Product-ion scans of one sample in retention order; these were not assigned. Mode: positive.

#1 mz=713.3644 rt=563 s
226.9609 5
282.2838 5
306.2737 31
307.2772 11
309.2798 9
311.1788 5
317.2823 4
336.0013 7
337.1031 100
338.1008 14
338.3698 7
364.1870 6
365.1387 13
366.1343 5
372.2589 4
400.1750 5
467.3712 6
582.5493 5

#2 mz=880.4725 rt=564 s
146.9752 11
157.1197 9
177.1088 10
184.0685 23
303.9841 20
305.9767 100
306.9826 22
307.9783 9
311.2893 11
337.1071 9
365.1261 7
721.4738 12
780.5436 18
781.5629 9
810.5736 7
810.6205 8
876.6394 7
880.4698 33

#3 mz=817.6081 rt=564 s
99.0758 11
135.1006 10
175.1288 14
184.0722 100
185.0567 15
233.1662 15
234.1754 12
297.2241 10
309.2811 16
337.1055 19
339.2195 10
525.3671 15
553.4362 10
699.4875 10
813.6619 16
814.6350 22
815.6219 18
815.7004 11

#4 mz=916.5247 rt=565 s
108.0814 8
133.0832 8
177.1257 7
283.1623 9
307.2586 11
312.2923 7
337.1049 53
346.2641 7
365.1387 17
597.4821 10
601.4955 9
602.5048 13
633.5064 7
721.4865 21
780.5488 100
781.5622 29
782.5500 8
847.6295 8

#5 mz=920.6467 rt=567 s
248.2108 16
262.2033 17
307.2557 38
319.2537 13
337.1001 39
365.1436 16
513.4031 39
516.3638 14
552.8860 13
557.3925 15
564.3501 19
602.5248 20
687.5255 14
780.5493 100
780.7233 14
781.5539 71
781.6369 13
782.5512 17

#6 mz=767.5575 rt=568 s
117.0859 21
184.0684 100
185.0698 10
188.0956 16
216.9198 12
233.1707 20
309.2809 20
313.2702 18
334.1951 10
337.2675 11
339.2868 10
360.2406 10
366.1284 10
457.2328 13
577.5082 11
758.5690 33
759.5705 21
763.6027 14

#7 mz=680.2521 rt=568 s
337.1022 49
338.1049 9
365.1332 100
366.1374 21

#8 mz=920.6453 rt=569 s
277.1274 15
305.9731 14
307.2584 60
308.2761 19
322.1692 18
330.2468 31
337.0945 29
337.2771 15
365.2594 16
366.1482 17
474.7697 16
513.3937 28
754.5378 17
780.5493 100
781.5566 45
782.5665 45
917.5696 17
920.6416 56

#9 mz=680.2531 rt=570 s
337.1024 46
338.1054 11
365.1338 100
366.1371 22

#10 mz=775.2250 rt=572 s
115.0676 10
117.0849 16
157.1217 9
175.1296 11
184.0704 100
197.1095 8
231.1505 7
233.1717 28
291.2143 14
331.2236 6
339.2859 19
365.1252 7
407.2980 7
503.3738 8
564.3765 6
679.4811 7
721.4782 8
772.6090 10

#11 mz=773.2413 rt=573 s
115.0747 8
160.1376 6
175.1315 12
184.0697 100
195.1440 5
233.1760 9
251.1891 7
290.8745 5
309.2685 6
337.1031 9
433.2359 7
434.2448 6
540.4019 6
563.3823 6
679.4503 8
758.5751 17
760.5710 6
769.5016 9

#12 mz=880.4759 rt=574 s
99.0753 6
115.0741 10
149.0935 5
163.1105 8
184.0623 6
233.1751 6
289.9855 7
305.9785 100
306.9828 11
307.2737 17
307.9755 8
337.0983 6
513.3907 9
558.4304 6
721.4820 6
780.5469 10
781.5253 5
880.4780 46

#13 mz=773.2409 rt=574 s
112.1169 9
117.0879 9
118.0936 8
146.9750 10
157.1170 8
175.1281 15
184.0706 100
185.0732 12
233.1747 14
291.2165 22
331.2249 8
365.1289 9
389.2359 8
721.4919 10
758.5660 10
759.5686 14
771.5262 11
771.6057 12

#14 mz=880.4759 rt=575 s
135.1136 11
184.0728 18
249.1098 9
289.2463 8
302.7059 8
303.9797 13
305.9771 100
307.2570 9
308.2586 8
365.1482 10
679.5146 8
686.4668 8
721.4655 8
743.5746 9
780.5558 23
810.5802 11
877.6946 8
880.4741 58

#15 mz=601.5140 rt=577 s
103.0347 6
111.1125 8
233.9056 4
242.8502 5
261.1111 17
284.1541 5
284.8103 6
288.9455 5
337.0998 19
365.1323 100
365.2649 5
366.1472 8
467.2520 5
568.4005 6

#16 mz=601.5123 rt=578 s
134.9979 9
199.0938 7
241.9400 8
243.0948 6
251.0191 9
261.1091 35
337.1014 40
338.9502 7
365.1339 100
366.1395 21
527.2386 7
596.9267 7
601.5161 10

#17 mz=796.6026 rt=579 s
124.9953 7
146.9739 9
175.1208 8
184.0701 100
185.0746 15
247.2413 9
314.2726 9
337.1013 7
341.3042 6
365.1326 9
366.1375 8
459.2571 10
592.5729 9
737.4529 9
737.5385 13
780.5560 7
794.6010 6
796.6058 8

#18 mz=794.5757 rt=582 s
146.9777 14
175.1049 9
175.1328 9
184.0699 100
185.0708 21
311.2935 9
319.7413 11
320.8973 9
337.0999 16
339.2939 13
353.2886 8
356.7564 8
445.2789 8
500.3132 8
606.5550 13
656.3580 8
681.4627 9
737.5377 10

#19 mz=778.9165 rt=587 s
108.0822 18
115.0704 18
117.0873 39
157.1186 15
166.1273 15
175.1304 68
184.0702 70
215.1423 30
233.1716 45
273.1885 17
291.2099 18
505.3322 29
563.3765 17
597.4872 30
621.4156 22
721.4780 100
722.4747 44
737.5027 25

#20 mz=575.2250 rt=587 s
113.0844 6
140.1134 5
179.1321 7
189.1609 8
225.0871 7
233.0719 27
261.1062 48
262.1080 17
320.0177 6
333.2724 7
334.2812 6
337.1028 86
338.1063 25
365.0678 6
365.1354 100
366.1456 25
367.1468 8
573.3804 6

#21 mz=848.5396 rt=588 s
86.0940 9
146.9768 15
158.1259 8
184.0715 62
309.2761 7
337.1026 13
367.1255 7
510.1679 7
539.3428 7
543.3777 8
557.4203 7
597.4730 7
721.4758 27
722.4797 14
780.5479 100
781.5516 45
782.5589 20
808.0067 8

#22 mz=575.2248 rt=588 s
144.0728 6
149.1269 5
231.1137 6
235.2456 6
261.1066 50
262.1152 7
288.9461 5
302.7990 5
317.9577 5
337.0653 6
337.1039 100
338.1097 24
365.1333 93
366.1360 22
367.1320 8
387.8233 5
507.2764 5
573.3947 5

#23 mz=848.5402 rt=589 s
110.1005 9
127.0707 9
146.9800 17
184.8873 10
226.9498 10
282.2457 9
337.0996 10
387.2280 11
479.3258 9
496.3409 9
502.4008 9
535.2880 9
597.4826 16
721.4843 35
722.4790 14
780.5537 100
781.5587 57
782.5475 13

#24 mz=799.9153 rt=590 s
99.1198 9
119.0885 12
157.1186 32
175.1238 10
184.0719 100
217.1949 9
233.1739 22
235.1602 17
244.1496 9
293.1373 10
370.7439 11
563.3822 10
644.0331 11
728.5095 11
791.6016 15
796.5549 12
796.6267 27
797.5992 18

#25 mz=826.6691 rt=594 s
149.0953 6
184.0699 100
185.0768 7
251.1602 6
267.8427 6
309.2004 7
309.2762 14
311.2394 6
337.0957 6
353.1777 6
389.2438 10
645.4922 8
647.5050 11
737.8057 6
755.5065 7
771.4938 12
803.2273 6
826.6657 7

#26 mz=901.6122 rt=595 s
201.1585 7
233.1804 7
307.2592 57
314.1672 8
333.2747 12
365.1330 10
513.3899 22
557.4106 25
558.4086 7
571.9025 8
587.5417 13
780.5583 7
897.5598 7
898.6287 28
898.7833 8
899.1270 31
899.6371 33
901.6219 100

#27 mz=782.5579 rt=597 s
115.0721 7
117.0868 8
157.1196 8
175.1291 20
184.0701 73
185.0740 6
186.1217 9
233.1713 13
273.1826 6
291.2112 10
447.2922 11
563.3773 7
679.4595 7
721.4764 20
722.4820 10
737.4935 7
780.5502 100
782.5640 27

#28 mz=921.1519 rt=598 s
117.0849 16
177.1039 18
184.0789 18
293.1422 17
307.2600 100
309.1957 17
337.1051 27
338.1038 28
351.3001 16
365.1379 21
513.3947 20
513.4274 20
780.5516 70
781.5482 21
782.5595 33
917.7435 23
918.7473 22
921.1437 98

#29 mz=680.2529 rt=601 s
337.1019 46
338.1047 10
365.1335 100
366.1368 23

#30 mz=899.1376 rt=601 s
90.0588 8
123.1117 11
218.9164 9
249.1118 16
284.1809 8
293.1335 10
305.2454 8
307.2597 61
308.2694 16
351.2843 8
439.3364 9
513.3923 33
557.4149 25
558.4470 9
587.5731 8
676.4316 7
737.5120 8
899.1429 100

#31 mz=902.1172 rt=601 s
151.1504 9
175.1103 9
293.1296 8
307.2616 100
308.2644 15
334.2844 8
337.0987 23
439.3416 8
513.3893 30
514.3996 17
515.4044 9
557.4173 27
587.5416 14
898.6360 65
899.1442 78
899.6393 48
900.1385 35
902.1249 51

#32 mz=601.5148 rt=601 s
156.9430 7
226.9555 9
233.0763 9
262.1020 13
264.8658 7
291.1949 8
303.2255 7
313.2817 14
319.1861 12
333.2802 8
337.1014 21
341.7964 8
365.1334 100
365.1770 7
365.2054 9
365.8153 7
366.1294 14
601.5152 57

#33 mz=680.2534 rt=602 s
337.1022 45
338.1057 10
365.1336 100
366.1360 22

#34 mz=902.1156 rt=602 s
289.2548 13
307.2588 100
308.2733 39
429.2815 13
513.3933 33
514.4086 23
525.3604 14
557.4209 59
558.4205 50
571.4149 11
780.5495 19
898.6310 64
899.1330 95
899.6339 62
899.7225 13
899.9121 11
900.1389 20
902.1187 93

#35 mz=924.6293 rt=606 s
221.1343 5
307.2610 25
308.2679 9
513.3900 6
514.4139 5
613.5164 5
614.5256 5
758.5762 5
780.5693 8
781.5574 5
880.4755 5
920.6536 16
921.1463 24
921.6589 22
922.0070 100
922.1599 10
923.0128 18
924.6331 9

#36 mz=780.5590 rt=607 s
101.0913 6
115.0720 12
117.0865 19
157.1186 14
175.1303 15
184.0712 35
233.1721 12
273.1837 6
291.2143 8
365.1357 12
438.7827 8
447.2926 8
505.3407 11
621.4108 10
721.4763 28
722.4879 10
737.5039 7
780.5575 100

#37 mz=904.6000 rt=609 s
235.1615 11
249.1055 11
307.2566 24
337.1141 15
385.7523 14
435.3590 12
437.2418 11
513.3962 21
557.4210 23
568.3769 11
587.5402 14
588.5527 12
838.5114 13
901.1154 50
901.6233 100
902.1135 80
902.6187 40
904.5955 23

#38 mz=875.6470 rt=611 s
159.1337 19
226.9459 16
245.2214 13
291.2080 14
293.1415 15
307.2621 100
308.2599 20
317.7004 11
363.2420 15
485.8214 11
513.3892 27
514.4014 21
515.8577 12
557.4243 17
608.9117 11
780.5463 14
806.5619 21
872.7663 12

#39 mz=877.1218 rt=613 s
115.0717 13
117.0851 13
149.0893 10
157.1166 13
175.1285 30
233.1762 19
283.9968 11
299.7264 10
307.2594 100
308.2682 22
385.2595 10
513.3903 32
557.4233 30
559.5096 12
841.4750 10
874.5422 16
874.7159 12
877.1188 70

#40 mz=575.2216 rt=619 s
185.8815 5
190.0235 5
233.0751 15
261.1066 41
262.1107 9
289.1572 5
319.2765 5
336.1810 5
337.1009 100
338.1060 27
365.1333 98
366.1353 20
367.1213 6
367.1459 5
392.8733 4
573.4686 5

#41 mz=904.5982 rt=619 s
252.8656 11
307.2606 33
308.2626 28
337.1025 14
385.2533 11
425.3806 13
488.3016 11
513.4026 21
514.3967 12
557.4144 15
558.4223 11
587.5543 48
901.1062 100
901.6171 69
901.7865 13
902.1150 76
902.6100 23
904.5983 31

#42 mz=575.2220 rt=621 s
132.9827 5
232.9112 4
233.0729 5
254.0722 5
259.0983 6
260.9891 5
261.1069 45
262.1097 6
263.1255 9
267.9818 4
300.7798 4
337.1013 100
337.1744 4
338.1199 7
340.1163 5
365.1354 75
366.1319 14
572.3777 6

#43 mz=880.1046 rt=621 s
117.0853 19
233.1651 9
249.1131 14
307.2596 100
308.2633 22
309.2693 12
363.2474 16
513.3920 48
514.3968 31
515.3972 11
557.4194 39
558.4196 12
876.6264 52
877.1254 56
877.6204 68
877.6990 11
878.1309 16
880.0985 34

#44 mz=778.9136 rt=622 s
117.0862 20
157.1227 26
175.1313 26
186.1219 22
226.9491 16
233.1699 63
279.1952 15
291.2150 21
365.1421 13
415.8323 13
482.8592 12
525.3314 15
597.4805 23
622.4279 13
679.4653 20
721.4778 100
722.5231 13
737.5024 25

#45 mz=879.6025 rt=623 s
115.0707 6
117.0858 11
184.0659 5
249.1084 6
273.1817 6
289.2531 6
293.1379 8
307.2622 100
308.2616 26
349.2574 7
385.2572 6
513.3939 46
514.3998 12
557.4161 29
876.6332 36
877.1182 54
877.6212 46
879.6052 57

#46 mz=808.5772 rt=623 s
117.0871 13
118.0958 9
135.1115 8
146.9768 9
158.9615 11
184.0718 100
230.0869 9
243.2036 9
255.2279 10
283.2456 8
365.1366 17
401.0525 8
551.7087 9
605.5506 16
623.4969 12
751.5206 15
805.6185 10
806.6274 9

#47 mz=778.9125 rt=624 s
117.0911 31
146.9762 34
157.1185 25
175.1318 24
184.0723 52
186.1213 44
233.1738 69
251.1801 31
273.1667 29
388.2373 27
402.9429 26
505.3275 32
597.4971 27
679.4661 44
699.4869 25
721.4715 100
737.4892 31
775.6239 30

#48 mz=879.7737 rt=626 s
117.1091 17
157.1472 8
166.1576 9
307.3215 100
308.3262 13
363.3073 10
430.9924 8
513.4974 52
514.5004 14
557.5284 29
558.5316 14
601.5901 7
679.5731 8
876.7928 48
877.2930 68
877.8043 34
877.9055 12
879.7740 87

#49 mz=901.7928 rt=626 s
117.1099 10
249.1573 18
307.3224 100
308.3261 17
333.3461 11
337.1666 13
385.3281 10
496.4183 10
513.4908 40
557.5231 26
558.5387 11
559.6202 21
587.6572 22
898.8071 47
899.3163 60
899.8107 44
899.9221 11
901.7796 30

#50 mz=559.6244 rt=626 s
124.1054 5
125.1117 4
171.0640 8
190.9560 7
204.9715 6
215.1254 5
232.1102 8
240.1420 7
242.1854 5
310.3625 7
318.9247 6
323.2455 5
337.1673 18
338.1663 7
346.8576 6
365.1987 10
505.4165 5
559.6248 100

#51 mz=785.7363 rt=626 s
117.1101 10
184.1061 100
233.2188 7
255.2837 20
273.2444 11
293.1854 8
306.9255 6
337.1584 7
338.1721 9
365.2048 7
445.3274 19
446.3230 14
447.3755 12
497.4416 7
781.7111 15
782.7101 9
783.7152 18
785.7339 16

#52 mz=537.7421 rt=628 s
133.1240 33
147.0652 28
158.0779 63
180.9633 31
198.1776 31
201.0240 28
203.1267 27
221.2115 41
226.1170 47
284.9214 27
309.3260 26
336.2712 25
337.2404 100
337.3458 31
338.2486 39
367.1322 46
405.3576 27

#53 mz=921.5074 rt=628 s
133.1313 8
173.2189 8
221.2220 11
307.3796 100
308.3819 8
333.4077 9
334.4044 9
337.2342 12
365.2824 15
405.4474 8
513.5924 61
514.5908 31
557.6375 26
780.8755 8
781.8559 13
918.1406 10
919.1077 9
921.5048 91

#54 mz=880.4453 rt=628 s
89.0887 9
227.0395 9
249.2072 7
293.2518 9
307.3783 100
308.3815 25
351.4261 8
383.4237 7
439.5082 8
513.5920 33
514.5913 16
557.6382 25
558.6379 17
876.9600 29
877.4621 31
877.9626 48
878.4818 12
880.4470 37

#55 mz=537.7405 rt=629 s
61.9026 66
80.9701 44
184.9623 48
201.0324 51
225.1663 64
225.1877 77
227.0364 84
281.8141 45
333.2078 47
337.2257 100
337.2729 49
338.2264 48
357.3343 45
366.2682 82
405.3261 54
427.2719 51
522.6745 86
537.7346 99

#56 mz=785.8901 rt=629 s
149.1474 4
184.1418 100
244.7611 4
337.2331 10
338.2405 5
445.4034 21
497.0244 6
513.5899 6
597.7156 4
722.7784 4
782.8536 5
783.8447 7
783.9070 4
784.1696 10

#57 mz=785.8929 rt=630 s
146.1521 6
147.0348 7
184.1407 100
185.1441 6
249.2118 10
337.2334 11
438.4568 6
445.4003 34
446.4070 7
447.4543 7
467.9878 7
513.6080 6
583.6231 7
598.7292 6
699.7560 6
783.4940 8
783.8482 7
784.1743 10

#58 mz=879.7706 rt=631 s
117.1103 22
226.9893 8
249.1582 12
307.3191 100
308.3242 24
341.2962 10
363.3098 8
382.8547 9
513.4910 60
514.4944 20
515.4989 8
557.5236 40
558.5311 13
689.6260 9
876.7924 61
877.2920 72
877.7924 32
879.7736 75

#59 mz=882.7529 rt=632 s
115.0935 16
165.1171 15
175.1621 14
233.2146 19
249.1587 16
307.3192 79
308.3214 40
337.1797 22
363.3111 19
466.8859 17
513.4880 36
514.4960 15
879.2736 86
879.7771 79
880.2798 100
880.4459 12
880.7863 29
882.7458 56

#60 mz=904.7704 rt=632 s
307.3203 30
337.1653 13
425.4600 14
467.3961 14
513.4885 34
514.4932 35
557.5295 11
558.5458 15
559.6219 26
560.6313 24
587.6625 39
588.6636 41
738.6409 12
900.2955 12
901.2845 68
901.7952 100
902.2989 63
902.7850 19

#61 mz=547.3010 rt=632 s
164.9474 5
205.1793 4
218.9587 5
233.1216 12
234.1261 6
235.1409 7
337.1674 100
338.1714 14
339.1648 8
377.1533 4
545.4363 6
545.5842 5

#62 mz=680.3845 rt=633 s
337.1674 44
338.1711 9
365.2038 100
366.2076 25

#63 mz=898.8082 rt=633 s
117.1101 14
175.1474 14
249.1593 17
250.1879 10
263.2781 12
307.3188 65
308.3240 14
309.2452 12
426.8896 12
513.4946 59
514.4933 14
557.5245 56
558.5311 15
559.6182 22
587.6601 24
768.6495 10
896.9080 14
898.8092 100

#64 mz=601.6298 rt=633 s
109.1190 12
115.0912 8
215.1812 8
226.9972 21
233.2154 10
261.1540 21
278.2371 9
291.2877 7
319.2598 7
337.1613 13
365.2063 100
366.2105 23
367.2159 16
438.8668 9
496.4204 8
563.4819 7
598.7395 8
601.6312 30

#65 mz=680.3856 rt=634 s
337.1671 44
338.1718 8
365.2045 100
366.2084 22

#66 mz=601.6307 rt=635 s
79.0756 9
104.0237 8
115.0969 18
184.9122 7
226.9914 24
230.1417 8
261.1562 9
283.3148 8
297.3203 6
303.2590 6
319.3207 7
337.1656 9
365.2027 100
366.2053 34
398.2625 8
456.4055 7
511.3089 9
601.6335 26

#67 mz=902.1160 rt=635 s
117.0869 12
293.1323 11
307.2614 90
308.2587 15
407.2675 12
513.3931 67
514.3950 24
557.4221 15
558.4187 19
559.5119 47
587.5475 37
898.6250 31
898.6871 15
899.1405 77
899.6399 100
899.7356 12
900.1429 32
902.1218 55

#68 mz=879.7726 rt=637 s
117.1085 9
133.1113 8
157.1495 7
249.1563 9
284.2320 10
293.1908 9
307.3207 100
308.3255 17
496.4208 8
513.4948 32
514.4955 10
557.5273 35
558.5278 11
601.5663 10
876.7994 40
877.2914 83
877.7935 55
879.7690 84

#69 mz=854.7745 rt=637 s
117.1050 18
175.1647 36
231.2020 15
233.2157 45
249.1584 18
291.2672 18
293.1891 24
307.3195 100
308.3242 25
337.1645 18
351.3550 20
360.8448 19
505.4266 18
513.4954 63
514.4905 22
557.5212 46
581.0189 21
854.7642 89

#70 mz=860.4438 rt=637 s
115.0934 25
157.1514 42
175.1654 33
215.1846 29
233.2159 25
305.9297 24
307.3212 41
389.3339 22
447.3812 19
505.4273 18
513.4911 38
557.5286 16
621.5358 18
737.6456 23
795.6892 16
857.2593 21
857.7549 100
858.2528 69

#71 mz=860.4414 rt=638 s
117.1082 19
157.1475 21
166.1563 15
175.1624 23
206.1759 15
233.2177 33
273.2491 16
307.3181 23
308.3189 16
513.4932 23
679.5927 14
737.6400 17
795.6868 15
857.2501 42
857.7523 100
857.9156 15
858.2550 31
858.7621 26

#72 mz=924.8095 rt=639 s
133.1050 7
307.3213 18
308.3239 18
382.8571 6
440.4831 5
503.4079 6
513.4863 7
557.5314 5
689.6367 6
920.8209 18
921.3324 18
921.8309 17
922.1895 100
922.3344 11
922.8118 8
922.8516 6
923.1920 20
923.3074 34

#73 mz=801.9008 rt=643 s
115.0706 36
117.0886 81
157.1185 44
175.1299 100
186.1237 46
215.1418 43
233.1697 65
244.1625 53
291.2137 55
389.2459 64
447.2961 31
505.3322 49
563.3757 36
621.4203 35
679.4591 47
737.5024 63
738.5010 32
795.5461 45

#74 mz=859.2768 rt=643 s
115.0715 15
117.0857 19
157.1195 20
175.1295 43
233.1703 23
291.2159 19
293.1378 19
307.2596 82
307.2930 13
308.2646 16
513.3909 47
557.4223 17
563.3718 18
795.5334 14
855.1248 19
855.6256 14
857.0850 92
857.5858 100

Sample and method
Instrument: maXis
Study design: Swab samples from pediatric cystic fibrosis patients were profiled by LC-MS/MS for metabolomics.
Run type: pooled QC
Method: maXis LC-MS/MS
Data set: Pediatric CF samples
Keywords: Cystic fibrosis, pediatric
